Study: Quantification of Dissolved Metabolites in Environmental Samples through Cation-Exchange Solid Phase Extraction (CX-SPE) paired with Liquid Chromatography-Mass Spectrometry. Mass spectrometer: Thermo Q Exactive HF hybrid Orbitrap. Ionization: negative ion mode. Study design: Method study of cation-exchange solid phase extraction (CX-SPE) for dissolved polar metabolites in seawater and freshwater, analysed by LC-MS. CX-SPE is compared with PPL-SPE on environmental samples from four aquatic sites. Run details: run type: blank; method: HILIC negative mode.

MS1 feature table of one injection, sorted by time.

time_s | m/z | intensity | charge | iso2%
113 | 271.098 | 1.0e5 | - | -
114 | 228.161 | 2.2e5 | - | -
114 | 141.091 | 2.1e5 | - | -
114 | 183.012 | 2.0e5 | - | -
114 | 68.995 | 1.8e5 | - | -
114 | 191.071 | 1.7e5 | - | -
114 | 231.008 | 6.8e4 | - | -
114 | 188.939 | 5.4e4 | - | -
114 | 167.071 | 5.0e4 | - | -
115 | 142.099 | 2.0e5 | - | -
115 | 188.035 | 1.7e5 | - | -
115 | 200.986 | 1.1e5 | - | -
115 | 285.208 | 6.5e4 | - | -
115 | 166.957 | 6.4e4 | - | -
115 | 233.013 | 5.7e4 | - | -
115 | 213.964 | 4.9e4 | - | -
115 | 300.171 | 4.5e4 | - | -
116 | 146.072 | 3.6e5 | - | -
116 | 139.022 | 3.5e5 | - | -
116 | 144.056 | 3.5e5 | - | -
116 | 172.062 | 3.4e5 | - | -
116 | 116.024 | 3.2e5 | - | -
116 | 108.056 | 3.2e5 | - | -
116 | 177.078 | 3.2e5 | - | -
116 | 162.078 | 3.1e5 | - | -
116 | 93.008 | 3.0e5 | - | -
116 | 108.019 | 2.8e5 | - | -
116 | 198.078 | 2.8e5 | - | -
116 | 135.067 | 2.7e5 | - | -
116 | 121.040 | 2.6e5 | - | -
116 | 189.078 | 2.5e5 | - | -
116 | 89.013 | 2.4e5 | - | -
116 | 149.046 | 2.3e5 | - | -
116 | 160.062 | 2.0e5 | - | -
116 | 210.078 | 1.9e5 | - | -
116 | 200.094 | 1.8e5 | - | -
116 | 216.089 | 1.7e5 | - | -
116 | 225.089 | 1.7e5 | - | -
116 | 202.074 | 1.7e5 | - | -
116 | 135.056 | 1.6e5 | - | -
116 | 160.051 | 1.6e5 | - | -
116 | 119.061 | 1.6e5 | - | -
116 | 148.062 | 1.5e5 | - | -
116 | 204.089 | 1.4e5 | - | -
116 | 156.056 | 1.4e5 | - | -
116 | 188.094 | 1.2e5 | - | -
116 | 142.040 | 1.2e5 | - | -
116 | 76.987 | 1.2e5 | - | -
116 | 239.106 | 1.2e5 | - | -
116 | 115.029 | 1.2e5 | - | -
116 | 117.019 | 1.1e5 | - | -
116 | 164.082 | 1.1e5 | - | -
116 | 167.118 | 1.0e5 | - | -
116 | 234.044 | 8.0e4 | - | -
116 | 326.188 | 4.7e4 | - | -
117 | 119.034 | 9.2e4 | - | -
117 | 155.035 | 8.6e4 | - | -
117 | 175.097 | 7.7e4 | - | -
117 | 247.004 | 7.2e4 | - | -
117 | 154.062 | 5.8e4 | - | -
117 | 125.096 | 5.3e4 | - | -
117 | 126.904 | 4.7e4 | - | -
117 | 169.834 | 4.5e4 | - | -
117 | 155.071 | 2.7e5 | - | -
117 | 150.059 | 1.3e5 | - | -
117 | 164.071 | 5.7e4 | - | -
117 | 94.037 | 5.5e4 | - | -
118 | 210.059 | 3.5e5 | - | -
118 | 237.077 | 3.5e5 | - | -
118 | 96.056 | 3.4e5 | - | -
118 | 162.067 | 3.3e5 | - | -
118 | 193.050 | 3.0e5 | - | -
118 | 149.076 | 2.7e5 | - | -
118 | 161.046 | 1.7e5 | - | -
118 | 184.062 | 1.7e5 | - | -
118 | 190.073 | 1.6e5 | - | -
118 | 133.040 | 1.5e5 | - | -
118 | 146.024 | 1.5e5 | - | -
118 | 191.094 | 1.2e5 | - | -
118 | 197.082 | 1.2e5 | - | -
118 | 188.057 | 1.1e5 | - | -
118 | 242.050 | 1.1e5 | - | -
118 | 61.027 | 1.1e5 | - | -
118 | 134.059 | 1.1e5 | - | -
118 | 228.089 | 1.0e5 | - | -
118 | 133.059 | 9.9e4 | - | -
118 | 211.074 | 9.3e4 | - | -
118 | 151.062 | 9.2e4 | - | -
118 | 93.045 | 8.7e4 | - | -
118 | 237.090 | 8.5e4 | - | -
119 | 111.055 | 3.4e5 | - | -
119 | 220.989 | 3.2e5 | - | -
119 | 148.070 | 3.0e5 | - | -
119 | 410.096 | 2.8e5 | - | -
119 | 134.071 | 2.5e5 | - | -
119 | 111.019 | 1.4e5 | - | -
119 | 173.046 | 1.4e5 | - | -
119 | 421.005 | 1.3e5 | - | -
119 | 388.051 | 1.2e5 | - | -
119 | 84.019 | 1.0e5 | - | -
119 | 174.067 | 9.8e4 | - | -
119 | 110.071 | 9.0e4 | - | -
119 | 92.026 | 8.4e4 | - | -
119 | 152.046 | 8.3e4 | - | -
119 | 138.030 | 5.9e4 | - | -
119 | 101.035 | 5.0e4 | - | -
120 | 155.988 | 3.5e5 | - | -
120 | 129.055 | 2.6e5 | - | -
120 | 123.067 | 2.5e5 | - | -
120 | 67.029 | 2.1e5 | - | -
120 | 457.076 | 1.9e5 | - | -
120 | 104.024 | 1.7e5 | - | -
120 | 94.040 | 1.6e5 | - | -
120 | 183.067 | 1.4e5 | - | -
120 | 125.035 | 1.4e5 | - | -
120 | 306.086 | 1.3e5 | - | -
120 | 149.024 | 1.2e5 | - | -
120 | 135.030 | 9.7e4 | - | -
120 | 117.045 | 9.5e4 | - | -
120 | 198.281 | 9.2e4 | - | -
120 | 122.024 | 8.9e4 | - | -
120 | 199.737 | 8.7e4 | - | -
120 | 122.071 | 8.4e4 | - | -
120 | 306.076 | 8.1e4 | - | -
120 | 167.836 | 7.3e4 | - | -
120 | 176.065 | 4.9e4 | - | -
121 | 149.076 | 3.1e5 | - | -
121 | 189.113 | 1.4e5 | - | -
121 | 260.982 | 1.2e5 | - | -
121 | 297.154 | 7.0e4 | - | -
121 | 157.012 | 5.9e4 | - | -
121 | 129.030 | 5.0e4 | - | -
122 | 168.030 | 1.5e5 | - | -
122 | 372.973 | 1.1e5 | - | -
122 | 147.019 | 5.6e4 | - | -
123 | 61.116 | 2.1e5 | - | -
123 | 193.017 | 1.8e5 | - | -
123 | 150.049 | 1.0e5 | - | -
123 | 108.021 | 8.1e4 | - | -
124 | 204.030 | 1.3e5 | - | -
124 | 247.003 | 6.8e4 | - | -
124 | 182.013 | 5.5e4 | - | -
124 | 112.051 | 4.7e4 | - | -
125 | 239.002 | 2.7e5 | - | -
125 | 131.070 | 2.6e5 | - | -
125 | 171.012 | 1.8e5 | - | -
125 | 164.035 | 1.2e5 | - | -
125 | 181.025 | 1.1e5 | - | -
125 | 229.018 | 9.6e4 | - | -
125 | 112.039 | 9.1e4 | - | -
125 | 139.076 | 7.1e4 | - | -
125 | 79.029 | 6.9e4 | - | -
125 | 134.059 | 6.4e4 | - | -
125 | 187.073 | 5.5e4 | - | -
125 | 242.105 | 5.4e4 | - | -
125 | 151.062 | 5.3e4 | - | -
125 | 150.001 | 5.2e4 | - | -
125 | 421.170 | 4.2e4 | - | -
126 | 226.010 | 3.4e5 | - | -
126 | 169.066 | 2.2e5 | - | -
126 | 69.008 | 1.8e5 | - | -
126 | 76.987 | 1.7e5 | - | -
126 | 204.066 | 1.5e5 | - | -
126 | 167.053 | 1.3e5 | - | -
126 | 228.033 | 1.3e5 | - | -
126 | 133.065 | 1.2e5 | - | -
126 | 304.066 | 8.2e4 | - | -
126 | 145.029 | 7.0e4 | - | -
126 | 195.041 | 4.4e4 | - | -
126 | 146.046 | 4.2e4 | - | -
126 | 117.928 | 4.1e4 | - | -
127 | 214.145 | 2.1e5 | - | -
127 | 218.050 | 1.0e5 | - | -
127 | 160.076 | 8.3e4 | - | -
127 | 151.051 | 7.2e4 | - | -
127 | 182.020 | 6.0e4 | - | -
127 | 107.049 | 4.6e4 | - | -
127 | 162.959 | 4.4e4 | - | -
127 | 326.188 | 4.3e4 | - | -
128 | 196.007 | 3.3e5 | - | -
128 | 163.040 | 3.0e5 | - | -
128 | 185.991 | 2.4e5 | - | -
128 | 138.954 | 1.0e5 | - | -
128 | 212.132 | 8.8e4 | - | -
128 | 193.087 | 8.5e4 | - | -
128 | 219.057 | 8.4e4 | 2 | -
128 | 61.998 | 7.7e4 | - | -
128 | 146.054 | 5.4e4 | - | -
128 | 116.958 | 5.3e4 | - | -
128 | 139.014 | 4.9e4 | - | -
128 | 85.998 | 4.2e4 | - | -
129 | 79.956 | 2.8e5 | - | -
129 | 181.991 | 2.6e5 | - | -
129 | 98.955 | 2.1e5 | - | -
129 | 142.040 | 1.2e5 | - | -
129 | 169.052 | 9.9e4 | - | -
129 | 158.072 | 9.5e4 | - | -
129 | 396.080 | 7.7e4 | - | -
129 | 158.047 | 7.5e4 | - | -
129 | 243.100 | 7.2e4 | - | -
129 | 182.047 | 6.2e4 | - | -
129 | 211.074 | 6.1e4 | - | -
129 | 237.090 | 6.0e4 | - | -
129 | 131.043 | 5.1e4 | - | -
129 | 140.951 | 4.3e4 | - | -
129 | 336.402 | 4.3e4 | - | -
129 | 111.081 | 4.1e4 | - | -
130 | 135.091 | 3.1e5 | - | -
130 | 271.192 | 1.4e5 | - | -
130 | 110.024 | 1.2e5 | - | -
130 | 137.060 | 8.4e4 | - | -
130 | 135.593 | 6.9e4 | - | -
130 | 84.044 | 6.1e4 | - | -
130 | 117.034 | 6.0e4 | - | -
130 | 82.960 | 5.3e4 | - | -
130 | 127.076 | 2.3e5 | - | -
130 | 211.007 | 1.1e5 | - | -
130 | 120.045 | 9.3e4 | - | -
130 | 167.034 | 6.9e4 | - | -
130 | 222.078 | 5.8e4 | - | -
130 | 191.057 | 5.4e4 | - | -
130 | 141.019 | 5.3e4 | - | -
130 | 328.156 | 4.2e4 | - | -
130 | 123.019 | 4.1e4 | - | -
131 | 229.026 | 1.3e5 | - | -
131 | 167.053 | 1.3e5 | - | -
131 | 227.093 | 1.2e5 | - | -
131 | 100.960 | 7.9e4 | - | -
131 | 151.076 | 7.3e4 | - | -
131 | 151.092 | 6.7e4 | - | -
131 | 198.150 | 5.2e4 | - | -
132 | 247.081 | 3.2e5 | - | -
132 | 162.030 | 1.3e5 | - | -
132 | 174.970 | 9.6e4 | - | -
133 | 192.043 | 2.2e5 | - | -
133 | 385.094 | 9.5e4 | - | -
133 | 224.093 | 8.5e4 | - | -
133 | 115.998 | 6.5e4 | - | -
133 | 169.040 | 6.2e4 | - | -
133 | 164.046 | 4.6e4 | - | -
133 | 180.103 | 4.5e4 | - | -
133 | 161.060 | 4.1e4 | - | -
134 | 92.021 | 3.4e5 | - | -
134 | 185.082 | 2.6e5 | - | -
134 | 149.024 | 1.9e5 | - | -
134 | 93.018 | 1.9e5 | - | -
134 | 93.000 | 1.7e5 | - | -
134 | 152.038 | 1.5e5 | - | -
134 | 119.049 | 1.3e5 | - | -
134 | 168.093 | 8.7e4 | - | -
134 | 227.193 | 7.3e4 | - | -
134 | 225.161 | 6.0e4 | - | -
134 | 96.044 | 4.1e4 | - | -
135 | 256.029 | 3.0e5 | - | -
135 | 200.129 | 3.0e5 | - | -
135 | 161.082 | 2.9e5 | - | -
135 | 150.055 | 2.9e5 | - | -
135 | 241.145 | 2.9e5 | - | -
135 | 185.045 | 2.6e5 | - | -
135 | 205.025 | 2.3e5 | - | -
135 | 226.018 | 2.3e5 | - | -
135 | 186.030 | 2.2e5 | - | -
135 | 166.081 | 2.1e5 | - | -
135 | 113.060 | 2.1e5 | - | -
135 | 201.113 | 2.0e5 | - | -
135 | 164.071 | 2.0e5 | - | -
135 | 97.065 | 1.9e5 | - | -
135 | 141.055 | 1.9e5 | - | -
135 | 155.071 | 1.8e5 | - | -
135 | 151.039 | 1.6e5 | - | -
135 | 204.017 | 1.5e5 | - | -
135 | 136.040 | 1.5e5 | - | -
135 | 113.023 | 1.4e5 | - | -
135 | 83.049 | 1.4e5 | - | -
135 | 201.077 | 1.3e5 | - | -
135 | 189.019 | 1.3e5 | - | -
135 | 233.103 | 1.3e5 | - | -
135 | 189.113 | 1.3e5 | - | -
135 | 215.092 | 1.2e5 | - | -
135 | 220.062 | 1.2e5 | - | -
135 | 125.060 | 1.2e5 | - | -
135 | 165.030 | 1.2e5 | - | -
135 | 139.092 | 1.1e5 | - | -
135 | 193.087 | 1.1e5 | - | -
135 | 213.030 | 1.0e5 | - | -
135 | 152.071 | 1.0e5 | - | -
135 | 185.035 | 1.0e5 | - | -
135 | 126.055 | 9.7e4 | - | -
135 | 61.036 | 9.7e4 | - | -
135 | 231.087 | 9.7e4 | - | -
135 | 175.097 | 9.4e4 | - | -
135 | 111.044 | 9.3e4 | - | -
135 | 180.030 | 9.1e4 | - | -
135 | 178.050 | 9.1e4 | - | -
135 | 147.056 | 8.8e4 | - | -
135 | 188.093 | 8.5e4 | - | -
135 | 204.041 | 8.5e4 | - | -
135 | 258.172 | 8.0e4 | - | -
135 | 153.055 | 7.9e4 | - | -
135 | 205.050 | 7.7e4 | - | -
135 | 179.071 | 7.4e4 | - | -
135 | 228.089 | 7.4e4 | - | -
135 | 217.108 | 7.4e4 | - | -
135 | 109.028 | 7.2e4 | - | -
135 | 139.039 | 7.1e4 | - | -
135 | 220.098 | 7.1e4 | - | -
135 | 155.107 | 6.8e4 | - | -
135 | 174.056 | 6.6e4 | - | -
135 | 108.044 | 6.3e4 | - | -
135 | 166.014 | 6.1e4 | - | -
135 | 116.071 | 6.0e4 | - | -
135 | 225.077 | 5.9e4 | - | -
135 | 194.082 | 5.6e4 | - | -
135 | 241.072 | 5.5e4 | - | -
135 | 124.039 | 5.4e4 | - | -
135 | 203.046 | 5.2e4 | - | -
135 | 239.113 | 5.2e4 | - | -
135 | 211.062 | 5.2e4 | - | -
135 | 217.072 | 5.0e4 | - | -
135 | 265.157 | 4.9e4 | - | -
135 | 236.093 | 4.9e4 | - | -
135 | 234.077 | 4.8e4 | - | -
135 | 229.072 | 4.6e4 | - | -
135 | 240.088 | 4.4e4 | - | -
135 | 181.051 | 4.1e4 | - | -
136 | 226.108 | 3.6e5 | - | -
136 | 172.040 | 2.9e5 | - | -
136 | 206.082 | 2.5e5 | - | -
136 | 312.171 | 2.1e5 | - | -
136 | 228.041 | 2.0e5 | - | -
136 | 170.082 | 1.9e5 | - | -
136 | 99.044 | 1.8e5 | - | -
136 | 168.030 | 1.8e5 | - | -
136 | 143.034 | 1.6e5 | - | -
136 | 151.006 | 1.6e5 | - | -
136 | 171.029 | 1.6e5 | - | -
136 | 140.071 | 1.5e5 | - | -
136 | 203.093 | 1.5e5 | - | -
136 | 189.030 | 1.4e5 | - | -
136 | 184.098 | 1.3e5 | - | -
136 | 211.051 | 1.2e5 | - | -
136 | 181.025 | 1.2e5 | - | -
136 | 61.017 | 1.1e5 | - | -
136 | 148.076 | 7.9e4 | - | -
136 | 144.045 | 7.6e4 | - | -
136 | 110.060 | 6.4e4 | - | -
136 | 240.030 | 6.3e4 | - | -
136 | 236.047 | 6.2e4 | - | -
136 | 239.046 | 6.0e4 | - | -
136 | 215.525 | 6.0e4 | - | -
136 | 437.107 | 5.6e4 | - | -
136 | 168.066 | 5.2e4 | - | -
136 | 196.098 | 4.9e4 | - | -
136 | 103.039 | 4.4e4 | - | -
139 | 227.129 | 1.6e5 | - | -
139 | 231.041 | 6.5e4 | - | -
139 | 79.029 | 5.9e4 | - | -
139 | 421.170 | 5.5e4 | - | -
139 | 419.186 | 4.3e4 | - | -
140 | 156.066 | 8.4e4 | - | -
140 | 420.171 | 8.0e4 | - | -
141 | 184.109 | 7.3e4 | - | -
141 | 312.012 | 7.2e4 | - | -
141 | 178.054 | 4.5e4 | - | -
142 | 133.991 | 9.8e4 | - | -
142 | 378.146 | 7.0e4 | - | -
142 | 158.035 | 4.9e4 | - | -
142 | 261.114 | 4.4e4 | - | -
143 | 114.935 | 1.9e5 | - | -
143 | 61.116 | 1.6e5 | - | -
143 | 167.053 | 1.5e5 | - | -
143 | 159.030 | 5.4e4 | - | -
143 | 238.072 | 5.2e4 | - | -
143 | 229.037 | 5.2e4 | - | -
143 | 227.105 | 4.6e4 | - | -
144 | 98.024 | 2.2e5 | - | -
144 | 183.004 | 6.1e4 | - | -
144 | 117.928 | 4.1e4 | - | -
145 | 147.067 | 2.6e5 | - | -
145 | 200.057 | 5.6e4 | - | -
145 | 211.073 | 4.5e4 | - | -
145 | 436.166 | 4.4e4 | - | -
145 | 191.057 | 4.3e4 | - | -
145 | 115.029 | 4.1e4 | - | -
146 | 170.996 | 3.6e5 | - | -
146 | 156.996 | 2.3e5 | - | -
146 | 117.018 | 5.4e4 | - | -
147 | 176.986 | 4.3e4 | - | -
147 | 393.010 | 4.1e4 | - | -
149 | 227.186 | 6.0e4 | - | -
150 | 179.057 | 4.6e4 | - | -
152 | 176.082 | 6.9e4 | - | -
152 | 199.073 | 5.3e4 | - | -
152 | 131.043 | 4.3e4 | - | -
153 | 167.053 | 1.5e5 | - | -
153 | 355.099 | 1.3e5 | - | -
154 | 114.935 | 2.6e5 | - | -
154 | 170.060 | 1.1e5 | - | -
154 | 239.093 | 4.1e4 | - | -
156 | 131.070 | 3.3e5 | - | -
